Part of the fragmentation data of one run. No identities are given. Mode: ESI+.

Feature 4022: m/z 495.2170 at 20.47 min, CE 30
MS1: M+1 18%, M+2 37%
mz,intensity
395.2827,100
325.1679,58
412.2577,54
309.1727,54
392.2325,35
413.2968,30
279.1632,28
394.2476,27
173.0107,26
195.0690,23
187.0274,23
189.0061,20
199.0259,20
295.1555,20
323.1547,18
173.0484,18
218.9642,15

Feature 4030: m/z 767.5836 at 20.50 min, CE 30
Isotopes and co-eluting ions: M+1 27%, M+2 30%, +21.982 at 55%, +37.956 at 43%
mz,intensity
411.2541,100
393.2449,56
412.2589,30
755.1671,19
143.9525,18
220.9616,17
82.0390,14
69.9758,14

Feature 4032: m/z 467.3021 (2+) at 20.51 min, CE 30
mz,intensity
89.0606,100
133.0863,72
177.1126,22
87.0446,13
102.0681,12
80.0551,9
91.5944,9
124.0811,7
73.0657,7
849.9982,6
155.0994,5
306.0447,5
617.9318,5
91.5895,5
156.4657,4
470.7099,4
236.3946,4
290.1644,4
273.5005,4
73.0291,4
120.1615,4
258.8969,4
90.0634,4
68.5191,4
101.1468,3

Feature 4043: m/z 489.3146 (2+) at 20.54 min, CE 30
mz,intensity
89.0606,100
133.0862,74
91.5908,40
177.1125,27
164.1048,16
124.0813,15
935.8104,15
87.0445,14
358.0928,14
155.0992,13
80.0553,13
348.9449,13
306.1942,12
208.4940,12
102.0678,11
164.3834,10
139.8237,9

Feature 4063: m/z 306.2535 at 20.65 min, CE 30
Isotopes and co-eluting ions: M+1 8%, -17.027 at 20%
mz,intensity
111.1174,100
112.1207,86
69.0707,41
70.0740,18
113.1240,9
200.1730,9
199.1697,4
71.0498,3
55.0552,2

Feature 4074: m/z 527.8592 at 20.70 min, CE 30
mz,intensity
270.2672,100
133.0815,97
174.8007,87
86.9873,79

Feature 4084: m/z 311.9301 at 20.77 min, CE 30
mz,intensity
248.9004,100
251.0474,77
266.9111,66
98.9848,59
91.0544,55
149.0237,54
205.1732,41
140.8734,36

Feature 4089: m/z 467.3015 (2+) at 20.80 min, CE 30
mz,intensity
89.0606,100
133.0864,76
177.1120,30
87.0449,15
155.0996,11
91.5948,9
80.0553,8
73.0288,8
102.0681,7
91.5897,7
335.4155,7
221.1395,7
313.7545,7
204.7296,7
584.9528,7
166.0234,7
76.2324,7
347.1291,6
388.1458,6
115.0758,6
69.4318,6
321.8147,6
106.5381,6
70.0389,6
80.7862,6
99.6172,5
76.1826,5
69.4169,5

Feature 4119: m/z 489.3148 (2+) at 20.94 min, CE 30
mz,intensity
89.0606,100
133.0864,90
91.5948,28
177.1125,14
199.1255,11
80.0551,11
73.0291,10
220.0014,10
87.0444,10
237.6733,10
102.0683,9
83.2469,9
122.9251,9
158.6579,9
350.1911,9
80.3373,8
71.3885,8
69.1161,7

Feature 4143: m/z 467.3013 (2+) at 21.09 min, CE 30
mz,intensity
89.0606,100
133.0863,69
177.1127,24
91.5951,20
124.0810,18
87.0446,15
73.0291,14
122.9247,8
221.1385,8
80.0550,8
283.1744,7
231.4964,7
417.6696,6
147.4266,6
275.9839,6
272.0485,6
309.0724,6
135.1424,6
190.4915,6
76.7093,5

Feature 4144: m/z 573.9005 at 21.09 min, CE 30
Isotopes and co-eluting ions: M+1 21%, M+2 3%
mz,intensity
151.8770,100
131.1475,99
72.9919,85
201.9572,82
135.9278,81

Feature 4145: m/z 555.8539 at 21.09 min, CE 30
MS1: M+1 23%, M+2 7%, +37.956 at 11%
mz,intensity
91.5911,100
263.0015,24
90.8249,21
160.7476,21
78.1869,20
88.2964,20
83.3559,18

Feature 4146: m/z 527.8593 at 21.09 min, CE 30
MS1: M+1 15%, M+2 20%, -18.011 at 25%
mz,intensity
91.5935,100
81.3754,22
173.9630,22
201.7314,21
113.7887,21
60.2634,20
65.6242,20
51.5566,18
50.5443,16

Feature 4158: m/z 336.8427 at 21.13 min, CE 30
mz,intensity
122.9250,100
90.9777,50
129.1273,31
215.1642,26
167.0148,22
76.8751,20
118.8620,19
82.9875,18
63.0805,15
80.0288,15

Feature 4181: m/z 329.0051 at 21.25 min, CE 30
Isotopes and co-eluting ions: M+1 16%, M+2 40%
mz,intensity
98.9848,100
174.9926,7
176.9894,6
282.8837,6
159.0423,6
184.9695,5
264.8741,5
226.8947,3
254.8898,3
200.8320,2

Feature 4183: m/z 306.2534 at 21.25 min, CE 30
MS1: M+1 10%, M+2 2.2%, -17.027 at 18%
mz,intensity
111.1174,100
112.1208,83
69.0707,37
70.0741,15
113.1240,8
200.1729,8
199.1699,4
71.0499,3

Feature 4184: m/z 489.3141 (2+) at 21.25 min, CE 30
mz,intensity
89.0604,100
133.0865,74
91.5936,40
177.1122,31
73.0290,21
102.0680,17
87.0447,17
122.9249,16
341.8549,11
299.1096,11
144.0960,11
74.5060,10
106.6694,10
109.1870,10
90.0633,10
76.9500,8
87.4426,8
71.5540,8

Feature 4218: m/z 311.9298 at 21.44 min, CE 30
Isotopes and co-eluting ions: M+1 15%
mz,intensity
266.9116,100
248.9011,88
149.0238,68
251.0476,62
91.0553,50
192.9109,37
178.1263,37
150.9274,33
220.9066,33
210.9220,30
235.1199,28

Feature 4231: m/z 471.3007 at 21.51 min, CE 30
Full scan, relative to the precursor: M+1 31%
mz,intensity
329.1776,100
347.1876,53
330.1819,19
90.9484,17
311.1685,16
113.9645,12
294.6827,12
389.2306,10
55.9353,10
248.9738,10

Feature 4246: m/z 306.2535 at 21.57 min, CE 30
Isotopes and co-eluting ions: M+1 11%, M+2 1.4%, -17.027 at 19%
mz,intensity
111.1175,100
112.1208,83
69.0707,39
70.0741,16
113.1240,9
200.1730,9
199.1698,3
71.0499,3

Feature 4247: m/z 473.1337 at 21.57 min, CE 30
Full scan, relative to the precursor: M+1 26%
mz,intensity
109.9178,100
165.8971,96
339.1383,92
77.0067,85
198.0154,82
53.0108,66

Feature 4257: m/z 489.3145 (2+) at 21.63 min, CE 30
mz,intensity
89.0606,100
133.0869,59
177.1126,38
91.5923,20
102.0681,19
73.0293,18
329.1770,14
80.0551,11
87.0450,11
131.0709,10
883.4644,10
90.9486,10
681.0961,10
296.1653,9
264.7767,9
157.4313,9
124.0808,9
73.0654,9
288.6146,9
184.3089,9
431.9467,9
72.6713,8
80.4029,8

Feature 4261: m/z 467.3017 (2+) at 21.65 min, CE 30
mz,intensity
89.0606,100
133.0863,77
177.1122,30
91.5904,18
155.0995,13
73.0292,13
87.0449,13
80.0553,12
124.0809,11
127.7551,8
824.4116,8
221.1399,8
127.0142,8
149.1167,8
153.2982,8
138.9621,7
102.0681,7
285.6161,7
109.6563,7

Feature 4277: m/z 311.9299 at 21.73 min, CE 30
mz,intensity
248.9013,100
91.0547,92
149.0239,65
251.0462,56
114.8931,49
281.9411,43
105.8525,43
98.9843,43
220.9063,40

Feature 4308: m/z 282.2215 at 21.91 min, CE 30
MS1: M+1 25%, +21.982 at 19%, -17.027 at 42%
mz,intensity
282.2217,100
223.0650,8
90.9776,8
225.0430,7
172.1626,7
114.9713,6
80.9254,6
71.0278,6
94.9105,6
137.0041,5
54.0658,4

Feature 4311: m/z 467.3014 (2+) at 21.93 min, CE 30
mz,intensity
89.0606,100
133.0865,78
177.1125,33
91.5917,23
80.0552,19
102.0682,17
87.0450,14
73.0289,13
131.0708,8
251.1268,8
124.0814,8
423.9650,8
824.5107,7
594.3740,7
639.4671,7
265.8045,7
94.9491,6
128.4573,6
87.4970,6
67.8413,6
78.5728,6
67.5659,6

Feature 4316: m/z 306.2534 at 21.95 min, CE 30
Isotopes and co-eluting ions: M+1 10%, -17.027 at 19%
mz,intensity
111.1175,100
112.1208,83
69.0707,37
70.0741,17
113.1241,8
200.1730,8
199.1698,3
71.0500,3
201.1757,2

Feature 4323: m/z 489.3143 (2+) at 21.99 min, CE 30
mz,intensity
89.0606,100
133.0867,62
91.5948,32
177.1128,26
87.0446,20
80.0553,19
102.0683,18
91.5888,17
124.0807,12
549.8112,12
897.0224,12
589.7015,11
286.9636,10
70.9821,10
221.1394,9
162.9639,9
100.9131,8
107.0708,8

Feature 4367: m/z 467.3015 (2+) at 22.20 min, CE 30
mz,intensity
89.0605,100
133.0863,64
177.1123,21
91.5935,20
87.0446,15
73.0289,14
102.0683,10
80.0552,10
136.0385,6
513.6496,6
315.4384,6
119.1879,6
128.3719,5
117.2442,5
149.6184,5
102.1165,5
70.9813,5
67.6267,5
124.0812,5

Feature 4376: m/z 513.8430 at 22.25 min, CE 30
mz,intensity
91.5934,100
91.5883,25
177.9500,23
262.5932,21
111.3227,21
159.4762,20
94.3328,18
50.1927,17
62.5774,17

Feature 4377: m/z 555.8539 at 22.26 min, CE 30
mz,intensity
91.5905,100
233.7553,48
129.2101,40
275.3221,39
112.4423,39
75.6766,37
186.6810,37
80.3067,36
90.6108,35
87.3111,34
59.6623,31

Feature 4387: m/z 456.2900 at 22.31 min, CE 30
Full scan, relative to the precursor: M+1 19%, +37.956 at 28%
mz,intensity
355.1933,100
122.9243,57
337.1824,55
172.8198,34

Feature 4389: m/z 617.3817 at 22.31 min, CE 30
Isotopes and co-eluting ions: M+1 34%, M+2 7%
mz,intensity
91.5926,100
174.5621,27
179.5327,22
50.0234,22
151.5283,22
58.4844,18
50.4921,16
57.3505,16

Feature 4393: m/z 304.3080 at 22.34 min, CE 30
mz,intensity
111.1174,100
69.0707,28
112.1207,9
199.1697,7
71.0499,2

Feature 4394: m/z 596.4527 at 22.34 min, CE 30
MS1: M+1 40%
mz,intensity
381.3503,100
399.3648,78
299.3199,44
121.9995,43
94.8644,41
87.8707,36
75.9776,34

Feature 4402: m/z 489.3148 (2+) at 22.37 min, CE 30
mz,intensity
89.0606,100
133.0865,75
91.5950,28
177.1130,20
628.6678,13
122.9248,12
371.8249,11
80.0551,10
112.8989,10
87.0449,10
501.5706,10
117.1962,9
89.4351,9
372.4130,9
195.1065,9
102.0685,9
76.5609,8
71.7799,8
71.3649,8
102.5701,8
78.1946,8

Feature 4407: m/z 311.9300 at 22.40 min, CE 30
mz,intensity
251.0477,100
248.9026,71
91.0548,63
266.9113,57
98.9848,55
159.8890,54
149.0235,51
287.8691,49
70.0291,47

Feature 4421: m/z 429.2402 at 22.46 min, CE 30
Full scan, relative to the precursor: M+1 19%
mz,intensity
330.1175,100
358.9665,92
69.8958,82
71.0499,79

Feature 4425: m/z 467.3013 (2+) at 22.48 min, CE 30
mz,intensity
89.0606,100
133.0864,69
177.1127,31
102.0682,18
91.5895,13
91.5953,13
80.0552,11
73.0288,10
87.0445,9
822.1862,8
398.0985,7
639.2672,6
304.1948,6
274.5518,6
230.1567,6
84.3101,6
280.6105,6
99.3234,5
93.0983,5
126.5298,5
81.7857,5
83.8458,5

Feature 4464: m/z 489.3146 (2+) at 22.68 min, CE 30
mz,intensity
89.0607,100
133.0863,75
177.1124,35
91.5907,32
102.0681,18
122.9248,17
87.0448,13
484.0087,11
222.1823,11
155.0989,10
478.2841,10
146.0940,10
163.6647,10
404.9740,10
287.9919,9
73.0292,9
173.4175,9
109.5959,8

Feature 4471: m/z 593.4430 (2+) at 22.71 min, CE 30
mz,intensity
89.0606,100
133.0864,82
91.5905,48
91.5963,37
588.6203,28
87.0446,25
315.1979,21
763.9487,20
784.7224,20
473.5664,19
665.1151,19
148.4196,18
742.7701,18
330.2664,16
260.7423,16

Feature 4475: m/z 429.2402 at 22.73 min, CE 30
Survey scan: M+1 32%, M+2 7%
mz,intensity
91.5915,100
89.3821,40
240.7826,37
107.6214,37
80.6271,36
57.5604,36
122.3320,35
50.4271,33
61.8568,33
70.9772,33
56.9075,31
67.5217,29

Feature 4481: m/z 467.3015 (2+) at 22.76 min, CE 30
mz,intensity
89.0605,100
133.0863,69
177.1122,30
146.0938,14
91.5947,14
73.0291,12
87.0446,12
124.0813,11
166.0395,7
401.3658,7
90.0638,7
723.8701,7
219.3182,6
129.5312,6
103.9615,6
155.0352,6
135.9398,6
66.5226,6
134.0905,5
79.6459,5
120.2604,5

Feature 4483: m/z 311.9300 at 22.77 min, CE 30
mz,intensity
91.0547,100
248.9011,75
149.0242,62
266.9113,43
179.0297,37
150.0379,33
69.8888,26

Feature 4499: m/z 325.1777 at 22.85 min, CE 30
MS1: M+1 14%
mz,intensity
284.2954,100
261.1271,81
84.0821,63
84.1168,60

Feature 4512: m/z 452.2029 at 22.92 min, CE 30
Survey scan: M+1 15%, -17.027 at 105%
mz,intensity
93.0553,100
75.0447,45
132.0452,43
57.0345,28
417.1698,21
225.9322,14
394.9247,14
66.9972,13
90.9778,12

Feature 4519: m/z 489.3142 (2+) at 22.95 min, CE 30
mz,intensity
89.0607,100
133.0865,86
177.1137,20
124.0812,18
87.0448,13
80.0554,11
91.5908,11
526.9843,11
155.0990,10
226.5358,9

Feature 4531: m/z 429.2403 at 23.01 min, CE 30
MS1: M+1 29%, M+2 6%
mz,intensity
91.5924,100
299.6532,37
84.7054,35
170.3264,35
135.8667,34
147.3976,34
182.7130,33
82.7943,33
59.1925,32

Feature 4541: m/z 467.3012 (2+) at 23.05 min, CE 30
mz,intensity
89.0605,100
133.0864,68
91.5909,24
177.1125,17
91.5971,9
102.0680,9
124.0810,9
80.0550,9
87.0447,8
403.7930,7
150.7937,7
122.9245,6
754.1129,6
108.9430,5
266.3285,5
130.9672,5
109.2412,5
77.8680,5
72.9739,5
94.7862,5
73.0293,5

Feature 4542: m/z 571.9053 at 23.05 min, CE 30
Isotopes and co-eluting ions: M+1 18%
mz,intensity
89.0601,100
133.0867,77
411.1083,37
372.8968,37
475.0952,34
470.7556,34

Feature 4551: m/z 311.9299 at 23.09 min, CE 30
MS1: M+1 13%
mz,intensity
248.9016,100
91.0548,63
266.9105,58
149.0240,54
214.1658,45
258.8062,44
227.8041,34

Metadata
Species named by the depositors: Reticulitermes speratus
Instrument: Q Exactive
Run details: organism: Reticulitermes speratus; tissue: King food; isolate: KF_MT548
